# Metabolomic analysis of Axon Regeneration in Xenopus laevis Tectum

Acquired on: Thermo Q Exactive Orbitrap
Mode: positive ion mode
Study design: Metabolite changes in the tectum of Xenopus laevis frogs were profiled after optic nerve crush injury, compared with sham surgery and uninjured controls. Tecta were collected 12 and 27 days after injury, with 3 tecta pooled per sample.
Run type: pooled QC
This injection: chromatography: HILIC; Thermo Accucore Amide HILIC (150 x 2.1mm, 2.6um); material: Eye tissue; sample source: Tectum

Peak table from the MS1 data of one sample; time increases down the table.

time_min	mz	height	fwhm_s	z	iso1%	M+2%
0.55	525.287	1.2e5	8	-	-	-
0.55	604.440	1.1e5	8	-	-	-
0.57	115.123	1.9e5	8	-	-	-
0.57	106.086	1.3e5	8	-	-	-
0.59	567.347	4.2e5	8	1	15	-
0.59	165.138	1.8e5	6	-	-	-
0.59	90.977	1.5e5	16	-	-	-
0.59	120.081	1.4e5	13	-	-	-
0.59	155.154	1.1e5	7	-	-	-
0.59	391.192	1.0e5	14	-	-	-
0.59	617.322	9.0e4	8	-	-	-
0.59	561.417	8.5e4	14	-	-	-
0.59	283.174	8.0e4	8	-	-	-
0.59	570.456	7.9e4	6	-	-	-
0.59	202.143	7.8e4	9	-	-	-
0.59	358.331	7.5e4	7	-	-	-
0.59	143.118	7.4e4	7	-	-	-
0.59	468.388	7.1e4	7	-	-	-
0.59	504.336	5.9e4	15	-	-	-
0.60	300.201	1.4e6	8	-	-	-
0.60	432.279	1.2e6	8	1	16	-
0.60	522.318	1.0e6	9	-	-	-
0.60	476.305	7.6e5	9	-	-	-
0.60	256.175	7.4e5	9	-	-	-
0.60	284.206	6.8e5	10	1	13	-
0.60	520.331	4.7e5	8	-	-	-
0.60	611.373	4.3e5	8	-	-	-
0.60	372.258	3.9e5	4	1	18	-
0.60	182.190	3.6e5	9	1	10	-
0.60	568.341	3.5e5	8	-	-	-
0.60	516.388	3.0e5	8	1	33	-
0.60	416.284	2.2e5	9	-	-	-
0.60	550.349	2.1e5	9	-	-	-
0.60	239.148	2.0e5	9	-	-	-
0.60	709.491	1.6e5	9	-	-	-
0.60	594.375	1.6e5	4	-	-	-
0.60	608.383	1.4e5	10	-	-	-
0.60	460.310	1.3e5	10	-	-	-
0.60	479.295	1.3e5	8	-	-	-
0.60	87.703	9.7e4	5	-	-	-
0.60	529.270	8.9e4	9	-	-	-
0.60	528.276	8.0e4	8	-	-	-
0.60	326.253	7.8e4	9	-	-	-
0.60	573.409	6.6e4	7	-	-	-
0.60	417.208	5.8e4	5	-	-	-
0.62	217.104	1.3e6	5	-	-	-
0.62	273.166	1.3e6	5	-	-	-
0.62	125.107	1.0e6	9	-	-	-
0.62	155.144	8.7e5	4	-	-	-
0.62	116.107	8.4e5	4	-	-	-
0.62	132.102	8.3e5	4	-	-	-
0.62	144.982	8.0e5	4	-	-	-
0.62	119.118	6.7e5	5	-	-	-
0.62	215.125	6.1e5	5	-	-	-
0.62	208.117	5.5e5	5	-	-	-
0.62	337.145	5.5e5	5	1	25	-
0.62	313.198	4.8e5	5	-	-	-
0.62	132.003	4.5e5	4	-	-	-
0.62	284.322	4.4e5	7	-	-	-
0.62	240.180	4.0e5	10	-	-	-
0.62	353.185	3.7e5	10	-	-	-
0.62	212.149	3.6e5	4	-	-	-
0.62	233.078	3.3e5	5	-	-	-
0.62	195.122	3.0e5	4	-	-	-
0.62	156.042	3.0e5	5	-	-	-
0.62	140.068	2.9e5	13	-	-	-
0.62	173.078	2.9e5	9	-	-	-
0.62	146.980	2.8e5	9	-	-	-
0.62	117.102	2.2e5	14	-	-	-
0.62	400.305	2.2e5	5	1	28	-
0.62	313.320	2.2e5	4	-	-	-
0.62	268.211	2.2e5	7	-	-	-
0.62	306.159	2.1e5	14	-	-	-
0.62	296.242	2.0e5	8	-	-	-
0.62	150.127	2.0e5	4	-	-	-
0.62	336.273	1.9e5	10	-	-	-
0.62	136.112	1.9e5	7	-	-	-
0.62	285.289	1.9e5	5	-	-	-
0.62	462.297	1.8e5	8	-	-	-
0.62	250.201	1.8e5	6	-	-	-
0.62	425.286	1.6e5	7	-	-	-
0.62	405.260	1.4e5	13	-	-	-
0.62	299.305	1.4e5	9	-	-	-
0.62	222.169	1.3e5	9	-	-	-
0.62	136.062	1.1e5	10	-	-	-
0.62	114.066	1.0e5	10	-	-	-
0.62	438.238	1.0e5	16	-	-	-
0.62	134.096	9.8e4	13	-	-	-
0.62	284.317	9.2e4	13	-	-	-
0.62	367.295	8.0e4	13	-	-	-
0.62	436.263	6.6e4	5	-	-	-
0.69	203.175	1.6e6	3	-	-	-
0.69	353.144	1.5e6	3	1	32	-
0.69	305.156	1.4e6	3	-	-	-
0.69	476.305	1.4e6	3	1	24	-
0.69	263.088	1.4e6	3	1	22	-
0.69	698.422	1.3e6	3	1	47	27
0.69	346.309	1.3e6	3	1	23	-
0.69	328.232	1.3e6	3	1	14	-
0.69	664.461	1.2e6	3	1	43	11
0.69	111.092	1.2e6	3	-	-	-
0.69	342.336	1.2e6	3	-	-	-
0.69	444.331	1.1e6	3	1	20	-
0.69	118.086	1.0e6	3	-	-	-
0.69	217.104	1.0e6	3	-	-	-
0.69	372.258	1.0e6	3	1	12	-
0.69	273.166	9.8e5	3	-	-	-
0.69	478.292	9.5e5	3	1	28	23
0.69	261.130	9.3e5	3	-	-	-
0.69	708.487	9.3e5	3	1	34	16
0.69	520.331	9.1e5	3	1	18	-
0.69	240.180	9.0e5	3	-	-	-
0.69	318.278	9.0e5	3	-	-	-
0.69	337.145	8.9e5	3	-	-	-
0.69	326.377	8.7e5	3	1	22	-
0.69	393.208	8.7e5	3	-	-	-
0.69	228.268	8.5e5	3	1	23	-
0.69	349.182	8.3e5	3	-	-	-
0.69	472.362	8.2e5	3	1	32	-
0.69	506.323	8.1e5	3	1	20	21
0.69	208.117	8.0e5	3	-	-	-
0.69	308.242	7.9e5	3	1	17	-
0.69	87.092	7.8e5	4	-	-	-
0.69	69.045	7.5e5	3	-	-	-
0.69	196.205	7.4e5	3	1	9	-
0.69	587.273	7.4e5	3	-	-	-
0.69	365.156	7.3e5	3	1	21	-
0.69	553.312	7.1e5	3	-	-	-
0.69	597.338	7.0e5	3	-	-	-
0.69	116.107	6.9e5	3	-	-	-
0.69	742.448	6.9e5	3	1	29	32
0.69	130.159	6.7e5	3	-	-	-
0.69	409.182	6.6e5	3	-	-	-
0.69	81.045	6.6e5	4	-	-	-
0.69	182.190	6.5e5	3	-	-	-
0.69	516.388	6.5e5	3	1	29	-
0.69	132.102	6.4e5	3	-	-	-
0.69	338.260	6.3e5	3	-	-	-
0.69	95.061	6.3e5	3	-	-	-
0.69	284.322	6.2e5	4	-	-	-
0.69	296.294	6.1e5	3	-	-	-
0.69	550.349	6.1e5	3	1	26	-
0.69	631.299	6.1e5	3	-	-	-
0.69	641.364	6.1e5	3	1	31	-
0.69	493.312	5.6e5	3	1	18	-
0.69	313.320	5.4e5	3	1	25	-
0.69	314.304	5.3e5	3	-	-	-
0.69	786.475	5.2e5	3	1	38	34
0.69	564.357	5.2e5	3	1	19	-
0.69	312.289	5.1e5	3	-	-	-
0.69	296.242	5.0e5	3	-	-	-
0.69	313.198	5.0e5	3	-	-	-
0.69	212.149	5.0e5	3	-	-	-
0.69	453.208	5.0e5	3	-	-	-
0.69	368.424	5.0e5	4	-	-	-
0.69	144.982	4.9e5	3	-	-	-
0.69	348.325	4.9e5	3	-	-	-
0.69	497.234	4.9e5	4	-	-	-
0.69	141.138	4.9e5	3	-	-	-
0.69	123.079	4.8e5	3	-	-	-
0.69	153.138	4.8e5	3	-	-	-
0.69	527.273	4.8e5	3	1	35	-
0.69	366.291	4.7e5	3	-	-	-
0.69	132.003	4.6e5	3	-	-	-
0.69	321.130	4.5e5	4	-	-	-
0.69	270.278	4.5e5	3	-	-	-
0.69	752.513	4.5e5	4	1	51	-
0.69	537.338	4.3e5	3	1	41	-
0.69	462.296	4.3e5	3	-	-	-
0.69	428.336	4.2e5	3	1	21	-
0.69	560.414	4.1e5	3	-	-	-
0.69	336.273	4.1e5	3	-	-	-
0.69	202.180	4.1e5	3	-	-	-
0.69	277.113	4.1e5	3	-	-	-
0.69	509.286	4.1e5	3	-	-	-
0.69	437.234	4.0e5	3	-	-	-
0.69	416.284	4.0e5	3	-	-	-
0.69	155.144	4.0e5	3	-	-	-
0.69	675.325	3.9e5	3	-	-	-
0.69	685.390	3.9e5	3	-	-	-
0.69	571.299	3.9e5	4	-	-	-
0.69	195.122	3.9e5	3	-	-	-
0.69	615.325	3.8e5	4	1	20	-
0.69	100.112	3.8e5	3	-	-	-
0.69	242.284	3.7e5	3	-	-	-
0.69	543.247	3.6e5	3	-	-	-
0.69	250.201	3.6e5	3	-	-	-
0.69	284.319	3.5e5	5	-	-	-
0.69	270.315	3.4e5	3	-	-	-
0.69	434.266	3.4e5	3	-	-	-
0.69	119.118	3.4e5	3	-	-	-
0.69	312.362	3.4e5	3	-	-	-
0.69	114.128	3.3e5	3	-	-	-
0.69	251.185	3.2e5	3	-	-	-
0.69	330.315	3.1e5	4	-	-	-
0.69	97.076	3.1e5	3	-	-	-
0.69	115.123	3.1e5	4	-	-	-
0.69	268.211	3.1e5	3	-	-	-
0.69	222.169	3.0e5	3	-	-	-
0.69	126.128	3.0e5	3	-	-	-
